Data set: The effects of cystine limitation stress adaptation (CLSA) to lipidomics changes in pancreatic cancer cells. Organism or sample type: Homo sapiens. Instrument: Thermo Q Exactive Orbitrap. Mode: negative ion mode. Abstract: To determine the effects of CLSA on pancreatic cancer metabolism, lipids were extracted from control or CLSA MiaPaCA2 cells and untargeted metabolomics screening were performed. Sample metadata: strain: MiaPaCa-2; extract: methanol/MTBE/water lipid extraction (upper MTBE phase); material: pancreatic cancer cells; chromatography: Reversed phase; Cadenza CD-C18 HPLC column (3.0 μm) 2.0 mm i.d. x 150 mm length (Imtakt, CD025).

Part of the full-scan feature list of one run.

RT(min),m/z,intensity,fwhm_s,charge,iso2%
0.49,207.9319,4.4e5,8,-,-
0.49,660.7117,3.2e5,6,-,-
0.49,209.9275,2.5e5,10,-,-
0.49,233.9310,2.0e5,8,-,-
0.49,187.9426,1.4e5,16,-,-
0.49,303.9140,9.5e4,12,-,-
0.49,536.2352,8.0e4,10,-,-
0.62,517.2292,6.8e4,35,-,-
0.89,297.2438,9.1e4,58,-,-
0.89,563.2357,5.9e4,56,-,-
0.93,470.1885,6.1e4,65,-,-
1.04,149.0253,7.6e4,32,-,-
1.04,420.1971,6.1e4,35,-,-
1.11,144.9244,4.7e5,13,-,-
1.11,159.9765,7.4e4,16,-,-
1.14,145.9246,6.2e4,8,-,-
1.14,218.9890,5.5e4,28,-,-
1.26,454.1937,7.7e4,36,-,-
1.26,461.1662,5.9e4,15,-,-
1.31,378.9189,7.0e4,32,-,-
1.39,435.2244,8.2e4,23,-,-
1.39,366.1047,5.6e4,47,-,-
1.42,445.1715,7.9e4,48,-,-
1.42,403.1235,7.6e4,31,-,-
1.42,172.0706,5.9e4,28,-,-
1.47,393.1409,5.7e4,24,-,-
1.50,489.1978,1.1e5,30,-,-
1.50,337.0298,6.9e4,41,-,-
1.50,420.1969,6.8e4,17,-,-
1.54,567.2672,6.5e4,17,-,-
1.54,583.2620,5.9e4,22,-,-
1.60,480.2091,5.6e4,27,-,-
1.68,144.9244,3.6e5,15,-,-
1.79,326.0311,3.1e5,9,-,-
1.79,401.1072,2.4e5,17,-,-
1.79,503.1750,1.3e5,22,-,-
1.79,253.0858,1.2e5,30,-,-
1.84,286.8617,6.8e5,10,-,-
1.84,172.9420,6.8e5,12,-,-
1.84,490.8246,5.7e5,10,-,-
1.84,424.8341,5.6e5,10,-,-
1.84,197.9639,5.4e5,17,-,-
1.84,560.8099,5.3e5,10,-,-
1.84,288.8589,5.0e5,12,-,-
1.84,264.9345,5.0e5,12,-,-
1.84,356.8464,4.9e5,10,-,-
1.84,626.8020,4.3e5,10,-,-
1.84,234.0048,2.0e5,18,-,-
1.84,257.9393,1.4e5,19,-,-
1.84,415.1230,1.2e5,24,-,-
1.84,501.1592,1.2e5,14,-,-
1.84,445.1333,1.1e5,18,-,-
1.84,389.1073,1.1e5,16,-,-
1.90,362.9413,6.8e5,12,-,-
1.90,342.0883,6.7e5,12,-,-
1.90,298.9432,6.7e5,9,-,-
1.90,248.0403,6.5e5,12,-,-
1.90,385.1122,5.3e5,15,-,-
1.90,332.9227,4.5e5,15,-,-
1.90,225.0622,4.2e5,15,-,-
1.90,371.0966,4.0e5,15,-,-
1.90,430.9289,3.1e5,12,-,-
1.90,413.1434,2.8e5,15,-,-
1.90,431.1548,2.7e5,21,-,-
1.90,343.1402,2.6e5,30,-,-
1.90,387.1279,2.4e5,15,-,-
1.90,190.0154,1.3e5,23,-,-
1.90,415.1977,1.1e5,17,-,-
1.90,365.1821,9.3e4,17,-,-
1.90,315.0704,8.6e4,17,-,-
1.90,459.2243,8.1e4,18,-,-
1.90,186.1142,8.0e4,26,-,-
1.95,261.1377,5.9e5,18,-,-
1.95,147.0673,5.3e5,15,-,-
1.95,223.0981,5.0e5,21,-,-
1.95,247.1190,3.8e5,23,-,-
1.95,197.0826,3.7e5,18,-,-
1.95,303.1453,3.6e5,24,-,-
1.95,183.0054,3.5e5,12,-,-
1.95,227.0932,3.5e5,24,-,-
1.95,151.0409,3.4e5,19,-,-
1.95,307.0956,2.7e5,30,-,-
1.95,216.9376,2.6e5,21,-,-
1.95,429.1386,2.6e5,21,-,-
1.95,399.1282,2.6e5,19,-,-
1.95,148.9506,2.5e5,19,-,-
1.95,233.1034,2.4e5,23,-,-
1.95,291.1453,2.3e5,23,-,-
1.95,347.1717,2.2e5,19,-,-
1.95,415.1598,2.2e5,18,-,-
1.95,373.1123,2.0e5,18,-,-
1.95,459.1496,1.8e5,24,-,-
1.95,487.1806,1.8e5,18,-,-
1.95,313.1295,1.8e5,26,-,-
1.95,365.1379,1.7e5,21,-,-
1.95,149.0253,1.6e5,21,-,-
1.95,228.9639,1.6e5,15,-,-
1.95,411.1641,1.6e5,24,-,-
1.95,351.1218,1.5e5,45,-,-
1.95,195.0435,1.4e5,19,-,-
1.95,385.1488,1.4e5,26,-,-
1.95,367.1017,9.1e4,15,-,-
1.95,427.1590,8.9e4,20,-,-
1.95,329.0860,8.6e4,18,-,-
1.95,251.0698,7.2e4,26,-,-
1.95,168.9902,6.6e4,40,-,-
1.99,175.0983,6.1e5,14,-,-
1.99,301.1297,4.2e5,30,-,-
1.99,198.0416,3.5e5,12,-,-
1.99,238.0725,3.5e5,14,-,-
1.99,463.1618,3.4e5,11,-,-
1.99,231.1243,3.3e5,17,-,-
1.99,243.1241,3.3e5,27,-,-
1.99,161.0829,3.2e5,14,-,-
1.99,252.0737,3.0e5,9,-,-
1.99,154.0156,3.0e5,14,-,-
1.99,255.1242,2.9e5,14,-,-
1.99,317.1610,2.8e5,31,-,-
1.99,203.1297,2.7e5,14,-,-
1.99,329.1613,2.7e5,21,-,-
1.99,179.0722,2.5e5,12,-,-
1.99,203.0933,2.4e5,19,-,-
1.99,155.0724,2.4e5,21,-,-
1.99,305.1609,2.3e5,21,-,-
1.99,217.1086,2.3e5,27,-,-
1.99,313.1661,2.2e5,23,-,-
1.99,443.1540,2.0e5,23,-,-
1.99,373.1874,1.9e5,19,-,-
1.99,225.1138,1.8e5,14,-,-
1.99,189.0777,1.8e5,21,-,-
1.99,353.0494,1.8e5,11,-,-
1.99,471.1852,1.5e5,29,-,-
1.99,163.0410,1.5e5,21,-,-
1.99,339.1821,1.4e5,14,-,-
1.99,387.2030,1.4e5,15,-,-
1.99,167.0722,1.3e5,21,-,-
1.99,162.0207,1.3e5,15,-,-
1.99,225.0774,1.3e5,29,-,-
1.99,331.1768,1.2e5,33,-,-
1.99,473.2389,7.3e4,24,-,-
1.99,405.2141,7.1e4,36,-,-
1.99,485.2011,6.5e4,18,-,-
2.04,157.0879,5.7e5,14,-,-
2.04,215.1294,5.6e5,17,-,-
2.04,403.2352,4.9e5,14,-,-
2.04,242.1767,4.2e5,11,-,-
2.04,245.1397,3.9e5,17,-,-
2.04,152.0363,3.2e5,21,-,-
2.04,271.1553,3.1e5,18,-,-
2.04,229.1085,2.9e5,14,-,-
2.04,287.1502,2.9e5,17,-,-
2.04,150.0029,2.5e5,11,-,-
2.04,183.1034,2.4e5,11,-,-
2.04,279.1007,2.2e5,14,-,-
2.04,295.0957,1.9e5,15,-,-
2.04,281.1164,1.9e5,11,-,-
2.04,285.1347,1.8e5,17,-,-
2.04,369.1328,1.6e5,18,-,-
2.04,237.0540,1.5e5,18,-,-
2.04,381.1324,1.5e5,14,-,-
2.04,335.1269,1.5e5,18,-,-
2.04,353.1377,1.4e5,11,-,-
2.04,337.1424,1.3e5,11,-,-
2.04,533.2762,7.9e4,30,-,-
2.04,409.1642,7.8e4,28,-,-
2.04,150.9480,6.8e4,21,-,-
2.10,269.1396,6.1e5,18,-,-
2.10,283.0681,4.2e5,12,-,-
2.10,447.1351,4.0e5,12,-,-
2.10,289.1658,3.9e5,14,-,-
2.10,199.1347,3.7e5,19,-,-
2.10,491.1924,3.7e5,14,-,-
2.10,185.1190,3.5e5,18,-,-
2.10,169.0879,2.9e5,21,-,-
2.10,217.1450,2.9e5,15,-,-
2.10,255.1604,2.4e5,42,-,-
2.10,315.1817,2.0e5,21,-,-
2.10,259.1552,2.0e5,28,-,-
2.10,269.1760,2.0e5,24,-,-
2.10,437.1380,1.9e5,12,-,-
2.10,283.1553,1.9e5,18,-,-
2.10,166.0518,1.8e5,27,-,-
2.10,357.1925,1.7e5,12,-,-
2.10,337.1061,1.6e5,14,-,-
2.10,323.0908,1.6e5,21,-,-
2.10,491.3017,1.4e5,15,-,-
2.10,311.1505,1.3e5,21,-,-
2.10,371.2083,7.4e4,15,-,-
2.10,327.1816,7.3e4,24,-,-
2.10,319.1768,7.2e4,18,-,-
2.10,341.1977,6.6e4,27,-,-
2.14,374.2455,6.1e5,15,-,-
2.14,229.1449,6.0e5,21,-,-
2.14,431.1715,5.8e5,15,-,-
2.14,287.1867,4.9e5,12,-,-
2.14,257.1398,4.0e5,24,-,-
2.14,367.1376,3.0e5,15,-,-
2.14,275.1502,2.7e5,18,-,-
2.14,405.2501,2.5e5,15,-,-
2.14,301.1660,2.1e5,21,-,-
2.14,552.2941,2.1e5,12,-,-
2.14,170.8342,2.0e5,15,-,-
2.14,297.1711,2.0e5,21,-,-
2.14,289.1215,2.0e5,12,-,-
2.14,425.1590,2.0e5,12,-,-
2.14,311.1867,1.2e5,28,-,-
2.14,197.1190,1.1e5,21,-,-
2.14,164.9281,6.5e4,24,-,-
2.19,402.0070,6.5e5,12,-,-
2.19,227.1295,5.9e5,21,-,-
2.19,214.0517,5.3e5,10,-,-
2.19,437.2414,4.6e5,15,1,-
2.19,213.1503,4.2e5,37,-,-
2.19,274.0004,3.5e5,12,-,-
2.19,299.1505,2.7e5,23,-,-
2.19,554.3118,2.7e5,18,-,-
2.19,209.1553,2.6e5,12,-,-
2.19,307.1766,2.2e5,12,-,-
2.19,399.2018,2.2e5,14,-,-
2.19,423.1643,2.1e5,12,-,-
2.19,193.0876,1.9e5,26,-,-
2.19,329.1974,1.9e5,28,-,-
2.19,285.1710,1.8e5,21,-,-
2.19,301.2024,1.6e5,18,-,-
2.19,231.1605,1.6e5,15,-,-
2.19,385.2235,1.4e5,12,-,-
2.19,429.2505,1.2e5,16,-,-
2.19,317.1976,1.1e5,21,-,-
2.19,421.2004,6.6e4,12,-,-
2.25,267.1603,3.2e5,21,-,-
2.25,327.2181,2.1e5,32,-,-
2.25,195.1397,2.0e5,18,-,-
2.25,373.2239,1.7e5,16,-,-
2.25,343.2129,1.3e5,36,-,-
2.25,331.2131,1.3e5,18,-,-
2.25,325.2025,1.2e5,31,-,-
2.25,521.3122,1.1e5,18,-,-
2.25,475.1975,1.1e5,21,-,-
2.25,347.2083,1.1e5,9,-,-
2.25,537.3069,9.5e4,55,-,-
2.25,239.0605,9.5e4,12,-,-
2.30,407.1695,5.4e5,21,-,-
2.30,201.1503,5.2e5,25,-,-
2.30,211.1346,2.9e5,16,-,-
2.30,311.1655,2.4e5,12,-,-
2.30,431.2666,2.2e5,21,-,-
2.30,309.2074,2.0e5,33,-,-
2.30,281.1760,2.0e5,24,-,-
2.30,235.1708,1.8e5,12,-,-
2.30,311.9750,1.1e5,12,-,-
2.30,355.2123,1.0e5,27,-,-
2.30,571.1673,9.7e4,16,-,-
2.30,445.2452,9.6e4,33,-,-
2.30,263.0774,9.0e4,27,-,-
2.34,419.2310,2.5e5,15,-,-
2.34,325.1662,1.4e5,28,-,-
2.34,401.2175,1.2e5,19,-,-
2.34,341.1609,1.1e5,43,-,-
2.34,297.2075,9.1e4,41,-,-
2.34,245.1760,6.1e4,21,-,-
2.39,390.2404,4.8e5,12,-,-
2.39,329.2338,3.1e5,23,-,-
2.39,321.1843,3.0e5,24,-,-
2.39,531.3542,2.4e5,16,-,-
2.39,319.1684,1.6e5,28,-,-
2.39,310.9313,1.4e5,63,-,-
2.39,433.2813,1.3e5,25,-,-
2.39,220.9684,1.3e5,9,-,-
2.39,163.0410,9.2e4,18,-,-
2.39,249.1498,9.2e4,12,-,-
2.45,253.1812,6.2e5,14,-,-
2.45,273.1709,4.7e5,19,-,-
2.45,243.1604,4.5e5,16,-,-
2.45,255.1968,4.1e5,31,-,-
2.45,241.1813,4.0e5,34,-,-
2.45,243.1968,3.9e5,16,-,-
2.45,225.1502,3.6e5,14,-,-
2.45,299.1867,3.0e5,35,-,-
2.45,335.1352,1.7e5,12,-,-
2.45,404.2296,1.3e5,12,-,-
2.45,519.2965,1.2e5,23,-,-
2.45,582.3423,1.2e5,14,-,-
2.45,269.0643,1.1e5,10,-,-
2.45,335.2078,1.0e5,15,-,-
2.45,415.1613,5.7e4,23,-,-
2.45,455.2276,5.6e4,14,-,-
2.50,208.0985,5.7e5,13,-,-
2.50,435.2970,4.7e5,13,-,-
2.50,239.0678,4.2e5,16,-,-
2.50,396.2526,3.1e5,13,-,-
2.50,359.2445,1.4e5,27,-,-
2.50,227.1659,1.4e5,28,-,-
2.50,245.0669,1.4e5,30,-,-
2.50,357.2287,1.3e5,29,-,-
2.50,394.9763,1.2e5,25,-,-
2.50,531.2064,1.1e5,13,-,-
2.50,325.2388,1.0e5,21,-,-
2.50,265.1811,9.0e4,27,-,-
2.50,483.2965,5.9e4,14,-,-
2.55,311.2232,6.5e5,35,-,-
2.55,400.2612,6.0e5,18,1,-
2.55,363.1667,2.3e5,18,-,-
2.55,447.1878,1.9e5,37,-,-
2.55,271.1916,1.8e5,41,-,-
2.55,230.9562,1.8e5,21,-,-
2.55,477.2345,1.6e5,23,-,-
2.55,447.2241,1.5e5,27,-,-
2.55,178.9786,1.3e5,14,-,-
2.55,345.1193,1.2e5,26,-,-
2.55,389.1459,1.2e5,18,-,-
2.55,384.2679,1.2e5,8,-,-
2.55,535.2397,1.2e5,13,-,-
2.55,449.1506,1.2e5,8,-,-
2.55,580.3267,6.1e4,14,-,-
2.57,497.3127,1.9e5,13,-,-
2.57,475.2188,1.8e5,20,-,-
2.57,379.1618,1.8e5,11,-,-
2.57,257.2125,1.4e5,22,-,-
2.57,463.1824,1.4e5,14,-,-
2.57,318.1279,1.4e5,14,-,-
2.57,402.2768,1.3e5,17,-,-
2.57,449.2032,1.3e5,18,-,-
2.57,421.1717,1.3e5,18,-,-
2.57,209.0049,1.3e5,44,-,-
2.57,301.1659,1.2e5,14,-,-
2.57,465.2345,9.6e4,32,-,-
2.57,547.2389,6.5e4,16,-,-
2.57,313.0788,6.2e4,14,-,-
2.61,299.2232,2.1e5,13,-,-
2.61,403.1613,1.6e5,38,-,-
2.61,477.1983,1.6e5,17,-,-
2.61,433.1720,1.5e5,14,-,-
2.61,185.0463,1.4e5,23,-,-
2.61,411.2873,1.3e5,11,-,-
2.61,465.1981,1.2e5,15,-,-
2.61,449.1660,1.0e5,26,-,-
2.61,375.1300,7.3e4,39,-,-
2.61,489.2346,7.2e4,14,-,-
2.61,455.2660,6.3e4,24,-,-
2.64,425.2318,5.2e5,16,1,48
2.64,277.1447,2.7e5,16,-,-
2.64,297.1532,2.6e5,13,-,-
2.64,204.9572,2.0e5,52,-,-
2.64,337.2001,1.8e5,14,-,-
2.64,291.0076,1.8e5,14,-,-
2.64,499.3282,1.5e5,19,-,-
2.64,509.2240,1.4e5,32,-,-
2.64,239.1657,1.4e5,20,-,-
2.64,521.2603,1.3e5,35,-,-
2.64,357.1557,1.3e5,12,-,-
2.64,519.2446,1.1e5,31,-,-
2.64,535.2916,7.1e4,47,-,-
2.69,215.1657,6.9e5,32,1,-
2.69,442.2222,2.6e5,12,-,-
2.69,157.1243,1.7e5,19,-,-
2.69,461.2035,1.3e5,28,-,-
2.69,312.2266,1.3e5,46,-,-
2.69,423.1878,1.2e5,35,-,-
2.69,160.0705,1.2e5,23,-,-
2.69,513.3437,1.2e5,20,-,-
2.69,174.0496,1.2e5,22,-,-
2.69,393.1774,1.1e5,19,-,-
2.69,413.2550,6.1e4,23,-,-
2.69,219.1031,6.0e4,31,-,-
2.69,428.2088,5.8e4,11,-,-
2.69,417.1400,5.6e4,42,-,-
2.73,395.2041,3.6e5,18,-,-
2.73,229.1812,3.5e5,15,-,-
2.73,234.1585,2.7e5,109,-,-
2.73,330.1927,2.5e5,11,-,-
2.73,335.1845,2.4e5,15,-,-
2.73,257.1760,2.0e5,17,-,-
2.73,303.1736,1.8e5,27,-,-
2.73,491.2137,1.3e5,28,-,-
2.73,291.1733,1.2e5,14,-,-
2.73,172.0988,5.6e4,42,-,-
2.77,314.9683,5.5e5,13,-,-
2.77,312.9712,5.0e5,13,-,-
2.77,362.9708,3.7e5,13,-,-
2.77,511.3280,2.9e5,16,-,-
2.77,316.9653,1.5e5,13,-,-
2.77,283.0802,1.2e5,20,-,-
2.77,378.2502,1.1e5,13,-,-
2.77,213.0388,1.1e5,30,-,-
2.77,586.3170,1.0e5,10,-,-
2.77,507.3331,9.9e4,13,-,-
2.77,482.1885,8.6e4,26,-,-
2.77,297.9593,5.8e4,33,-,-
2.81,144.9244,5.0e5,15,-,-
2.81,401.2551,2.1e5,13,-,-
2.81,446.2014,1.7e5,11,-,-
2.81,405.2291,1.5e5,10,-,-
2.81,526.2144,9.1e4,47,-,-
2.81,469.0301,8.3e4,47,-,-
2.81,437.0240,8.1e4,58,-,-
2.87,555.3040,2.0e5,10,-,-
2.87,559.3868,1.2e5,16,-,-
2.87,361.2601,7.8e4,20,-,-
2.87,176.8442,7.0e4,26,-,-
2.90,288.9413,1.7e5,11,-,-
